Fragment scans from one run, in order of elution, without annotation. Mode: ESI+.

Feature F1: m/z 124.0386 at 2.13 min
84.9555 (53), 96.0435 (51), 114.9624 (42), 116.9729 (25), 124.0371 (999)

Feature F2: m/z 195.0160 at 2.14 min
130.9671 (220), 135.0469 (383), 141.9751 (234), 154.9641 (227), 155.9707 (376), 167.0255 (213), 167.9950 (269), 171.9914 (220), 173.9859 (999), 180.0120 (220)

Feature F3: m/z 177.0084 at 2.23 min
98.9766 (448), 119.0051 (568), 119.0484 (999), 131.0002 (982), 131.0217 (500), 132.0027 (551), 132.0278 (603), 141.0002 (568), 157.9635 (586), 167.0205 (431)

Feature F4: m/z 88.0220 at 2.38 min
77.0021 (999), 81.9963 (906), 86.0058 (843)

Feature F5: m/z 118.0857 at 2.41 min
94.0118 (130), 98.0166 (85), 98.9759 (93), 108.0099 (62), 115.0332 (96), 118.0862 (999)

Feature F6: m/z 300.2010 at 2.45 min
81.0681 (74), 123.1108 (56), 124.1273 (57), 145.0479 (84), 193.1390 (191), 202.1091 (166), 216.1231 (110), 250.1566 (243), 271.1763 (59), 300.2004 (999)

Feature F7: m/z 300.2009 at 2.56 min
102.0684 (90), 102.0912 (244), 123.1169 (229), 193.1400 (564), 202.1085 (107), 216.1244 (197), 221.1422 (74), 234.1746 (76), 239.0223 (88), 300.2006 (999)

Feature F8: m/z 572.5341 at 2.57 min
176.9963 (134), 312.2375 (146), 380.0847 (134), 392.8657 (142), 395.9844 (142), 522.5081 (138), 526.5097 (999), 527.0076 (318), 527.4994 (142), 547.0259 (184)

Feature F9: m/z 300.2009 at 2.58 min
102.0929 (89), 123.1187 (87), 128.1118 (63), 193.1413 (528), 203.1151 (70), 226.1016 (72), 252.9145 (70), 257.2449 (97), 298.2012 (76), 300.1980 (999)

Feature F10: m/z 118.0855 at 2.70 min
93.0244 (119), 95.0229 (104), 97.9904 (53), 98.0191 (75), 100.0394 (65), 103.0464 (75), 111.0256 (75), 115.0124 (82), 118.0842 (999)

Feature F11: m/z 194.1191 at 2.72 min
119.9695 (135), 135.0441 (290), 145.1006 (97), 149.0195 (138), 152.9490 (149), 156.9596 (114), 159.0099 (114), 164.9862 (214), 171.9890 (97), 194.1199 (999)

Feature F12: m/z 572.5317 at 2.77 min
161.0557 (139), 210.1146 (119), 341.3064 (115), 362.9310 (131), 369.9390 (131), 445.2381 (111), 459.3833 (115), 479.4602 (127), 512.2716 (111), 526.5059 (999)

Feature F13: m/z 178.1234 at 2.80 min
83.0805 (96), 85.1016 (153), 131.0031 (157), 140.9975 (86), 146.0604 (96), 149.0151 (293), 158.0093 (100), 159.0128 (64), 164.9883 (78), 178.1255 (999)

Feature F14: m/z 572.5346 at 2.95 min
149.0141 (178), 337.2180 (158), 339.2135 (182), 355.2167 (130), 376.1259 (146), 424.4401 (170), 526.5035 (999), 527.0138 (367), 527.5178 (178), 569.3149 (348)

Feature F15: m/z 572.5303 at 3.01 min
244.9185 (120), 306.1589 (116), 335.1855 (124), 386.6901 (136), 397.6958 (136), 478.8355 (128), 526.5001 (999), 526.9684 (140), 527.0078 (268), 535.5112 (196)

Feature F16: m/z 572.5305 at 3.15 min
84.0786 (99), 130.9991 (185), 149.0106 (178), 268.1175 (92), 354.9666 (89), 355.1787 (92), 372.0765 (142), 382.9341 (112), 526.5078 (999), 527.0071 (228)

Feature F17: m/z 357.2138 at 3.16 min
102.0962 (225), 115.0370 (217), 123.1172 (667), 159.0658 (362), 202.1062 (451), 216.1284 (707), 250.1587 (999), 337.1043 (164), 337.7537 (168), 355.2309 (172)

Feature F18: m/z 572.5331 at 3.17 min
131.0080 (200), 149.0088 (139), 275.0167 (135), 276.9876 (130), 395.6788 (152), 398.1307 (200), 419.1079 (161), 526.5040 (999), 527.0144 (226), 531.5022 (261)

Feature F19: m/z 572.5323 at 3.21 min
149.0129 (211), 337.2087 (183), 348.0156 (116), 357.2373 (183), 503.1788 (144), 526.5118 (999), 527.0140 (310), 531.5023 (250), 543.9635 (130), 565.9677 (172)

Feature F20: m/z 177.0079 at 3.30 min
91.0580 (242), 112.0262 (264), 116.0058 (154), 126.0320 (220), 129.9898 (184), 131.0015 (764), 149.0092 (514), 167.0204 (492), 174.9756 (162), 177.0101 (999)

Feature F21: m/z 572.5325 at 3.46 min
131.0029 (139), 149.0102 (103), 341.9442 (112), 375.9199 (124), 399.8748 (109), 442.5041 (127), 526.5109 (999), 527.0081 (304), 531.5020 (94), 536.0308 (94)

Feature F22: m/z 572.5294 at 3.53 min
112.9858 (129), 131.0043 (403), 324.9194 (133), 339.2207 (145), 506.1124 (141), 526.5075 (999), 527.0129 (411), 527.9918 (141), 535.5248 (231), 545.9657 (184)

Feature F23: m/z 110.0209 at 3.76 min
82.9786 (119), 86.0070 (182), 87.0028 (314), 89.0102 (358), 93.0178 (214), 96.0077 (999), 98.0136 (220), 99.9458 (151), 108.0185 (314)

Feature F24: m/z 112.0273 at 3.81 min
83.0565 (62), 88.9554 (88), 88.9990 (38), 93.0198 (288), 98.0159 (173), 99.0197 (194), 100.9411 (76), 109.0348 (76), 112.0277 (999)

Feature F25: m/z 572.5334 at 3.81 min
130.9981 (129), 291.0198 (88), 339.2115 (187), 347.3113 (113), 429.1966 (85), 489.6879 (105), 526.5079 (999), 527.0116 (281), 528.5078 (91), 535.5347 (94)

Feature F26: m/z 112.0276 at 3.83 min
75.0089 (103), 81.0091 (192), 84.0210 (122), 88.0046 (86), 88.9848 (73), 93.0200 (96), 96.0093 (83), 97.0077 (89), 99.0170 (119), 112.0267 (999)

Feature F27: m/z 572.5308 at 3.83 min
131.0020 (223), 341.2312 (126), 354.1279 (126), 411.9583 (182), 428.8102 (141), 494.7798 (134), 498.4890 (330), 526.5106 (999), 527.0110 (435), 559.0140 (141)

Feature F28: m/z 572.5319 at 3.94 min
130.9990 (234), 147.0194 (109), 167.0240 (230), 338.2017 (157), 400.9297 (118), 451.4880 (163), 510.6739 (115), 526.3900 (154), 526.5065 (999), 526.9969 (106)

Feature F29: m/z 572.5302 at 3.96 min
263.8387 (126), 312.9800 (111), 357.2292 (158), 374.9101 (119), 442.4881 (122), 505.2021 (129), 526.5161 (999), 527.0086 (144), 531.4995 (119), 535.5155 (176)

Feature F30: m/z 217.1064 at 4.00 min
81.0654 (96), 131.0011 (250), 143.1014 (100), 164.1485 (100), 173.9867 (96), 177.0116 (234), 184.1230 (127), 192.9966 (154), 200.8618 (115), 217.1067 (999)

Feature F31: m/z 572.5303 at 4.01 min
223.0489 (154), 249.0102 (135), 300.0912 (187), 312.2062 (238), 319.1995 (163), 465.3031 (159), 469.5009 (168), 526.5067 (999), 527.0172 (397), 554.0028 (168)

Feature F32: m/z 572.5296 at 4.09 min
131.0006 (158), 208.9023 (109), 339.2205 (144), 425.4903 (119), 472.1136 (109), 500.9268 (130), 526.5081 (999), 528.7325 (130), 552.5054 (137), 554.8246 (168)

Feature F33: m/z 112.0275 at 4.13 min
78.9978 (48), 80.9950 (51), 82.9794 (48), 83.9995 (61), 84.0141 (54), 93.0188 (87), 99.0183 (134), 100.0102 (51), 106.0281 (51), 112.0276 (999)

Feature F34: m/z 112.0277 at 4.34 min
78.9961 (100), 81.9573 (88), 84.0115 (196), 90.0134 (121), 92.9985 (105), 93.0193 (318), 97.0076 (125), 100.9898 (109), 108.0149 (155), 112.0252 (999)

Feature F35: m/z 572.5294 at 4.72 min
131.0009 (236), 149.0071 (166), 243.8894 (148), 337.2103 (319), 369.0841 (161), 397.2141 (157), 526.5099 (999), 528.1789 (175), 539.3101 (153), 558.5975 (222)

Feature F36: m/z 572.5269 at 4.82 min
131.0023 (647), 255.1821 (164), 285.1139 (140), 311.1885 (285), 331.2563 (145), 423.2782 (183), 526.5051 (999), 527.0214 (251), 528.5220 (169), 532.4878 (241)

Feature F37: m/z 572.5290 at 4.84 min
186.9347 (93), 206.9699 (101), 331.9764 (90), 373.1266 (98), 408.0463 (95), 424.1687 (87), 431.7324 (121), 526.3309 (101), 526.5123 (999), 565.9687 (107)

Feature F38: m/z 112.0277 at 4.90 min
75.0091 (65), 78.9967 (63), 84.0155 (188), 89.9781 (108), 93.0190 (196), 98.0179 (116), 99.0200 (222), 100.0116 (76), 100.9933 (78), 112.0274 (999)

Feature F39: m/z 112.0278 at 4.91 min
75.0108 (89), 79.0129 (80), 88.0203 (103), 90.0134 (76), 93.0190 (255), 99.0182 (56), 99.9799 (76), 103.0243 (163), 106.0295 (87), 112.0288 (999)

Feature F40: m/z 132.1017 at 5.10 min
86.0941 (999), 90.0533 (50), 90.9028 (40), 111.8797 (31), 121.9965 (42), 132.1000 (849)

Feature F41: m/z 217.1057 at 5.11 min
104.9953 (189), 121.0331 (155), 133.9292 (344), 135.0322 (127), 173.9732 (231), 177.0066 (339), 193.9652 (127), 202.1378 (155), 213.0320 (160), 217.1064 (999)

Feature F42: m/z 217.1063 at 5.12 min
83.0868 (120), 117.0715 (106), 149.0175 (148), 177.0040 (182), 194.9818 (96), 195.0204 (106), 195.9877 (106), 202.1380 (103), 204.9967 (93), 217.1043 (999)

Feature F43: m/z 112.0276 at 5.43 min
79.0818 (78), 84.0144 (212), 90.9419 (95), 98.0192 (98), 100.0285 (127), 112.0276 (999)

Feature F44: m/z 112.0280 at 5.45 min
75.0083 (190), 87.9995 (97), 90.9460 (71), 93.0191 (186), 100.0321 (142), 100.9464 (82), 102.0855 (93), 103.0234 (239), 106.0262 (343), 112.0276 (999)

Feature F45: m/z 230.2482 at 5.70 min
84.9594 (84), 159.1141 (76), 168.9749 (74), 188.0035 (89), 191.0203 (102), 199.1153 (99), 209.0710 (92), 212.2401 (97), 215.0196 (87), 230.2484 (999)

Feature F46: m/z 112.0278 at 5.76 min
75.0089 (111), 84.0139 (308), 86.9730 (100), 88.0036 (124), 90.0146 (211), 93.0198 (349), 98.0166 (124), 99.0194 (311), 107.0229 (83), 112.0269 (999)

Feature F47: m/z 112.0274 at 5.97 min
84.0138 (162), 88.0063 (155), 90.0145 (48), 91.0214 (103), 93.0205 (284), 97.0079 (155), 98.9823 (136), 100.0108 (221), 103.0202 (77), 112.0265 (999)

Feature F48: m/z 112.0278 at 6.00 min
75.0038 (113), 84.0171 (209), 84.9928 (100), 88.0021 (252), 88.9995 (113), 93.0193 (287), 98.0170 (573), 99.0193 (148), 103.0227 (235), 112.0272 (999)

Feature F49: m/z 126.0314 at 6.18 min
81.0518 (99), 84.9583 (999), 102.9677 (189), 124.0341 (201)

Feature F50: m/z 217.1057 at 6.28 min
81.0682 (135), 131.0037 (153), 140.0058 (135), 180.0428 (144), 183.0154 (257), 184.2377 (162), 190.1245 (144), 194.9851 (149), 196.1670 (162), 217.1073 (999)

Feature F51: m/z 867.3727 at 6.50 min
104.1089 (23), 167.9222 (21), 386.2642 (38), 437.2186 (20), 453.1679 (999), 454.1727 (319), 455.1659 (117), 456.1772 (22), 600.4273 (28)

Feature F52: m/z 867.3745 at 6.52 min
385.2703 (27), 386.2722 (24), 437.1903 (29), 453.1684 (999), 454.0879 (24), 454.1736 (264), 455.1725 (124), 456.1689 (36), 499.5644 (23)

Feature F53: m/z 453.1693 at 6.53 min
112.0733 (82), 245.8242 (71), 253.1614 (71), 274.1226 (105), 283.0936 (76), 285.2491 (66), 300.0798 (76), 322.2055 (66), 369.2570 (71), 453.1647 (999)

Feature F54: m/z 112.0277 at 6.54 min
75.0020 (103), 82.0515 (94), 84.0164 (65), 88.0000 (91), 93.0185 (79), 97.0059 (41), 106.0272 (115), 109.0352 (73), 112.0285 (999)

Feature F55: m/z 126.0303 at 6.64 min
84.0149 (134), 84.9576 (999), 105.0684 (63), 115.9274 (71)

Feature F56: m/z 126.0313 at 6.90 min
82.9788 (190), 84.0428 (175), 84.9579 (999), 85.0735 (135), 97.0233 (185), 102.9688 (290), 111.9941 (145), 116.9699 (85), 118.9712 (135), 122.0283 (190)

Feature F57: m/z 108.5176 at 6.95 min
87.0044 (999), 98.9432 (246), 103.0268 (590)

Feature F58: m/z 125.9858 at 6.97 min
84.0557 (163), 84.9574 (999), 85.9652 (210), 90.9094 (173), 101.0297 (290), 102.9704 (182), 114.0293 (135)

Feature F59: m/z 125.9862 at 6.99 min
84.9590 (999), 115.0293 (156), 116.9702 (90)

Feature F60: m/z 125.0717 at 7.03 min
78.0316 (119), 84.9583 (999), 102.9716 (102), 120.9840 (153), 122.0171 (119), 125.0684 (726)

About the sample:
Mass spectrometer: maXis
Run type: blank
Method: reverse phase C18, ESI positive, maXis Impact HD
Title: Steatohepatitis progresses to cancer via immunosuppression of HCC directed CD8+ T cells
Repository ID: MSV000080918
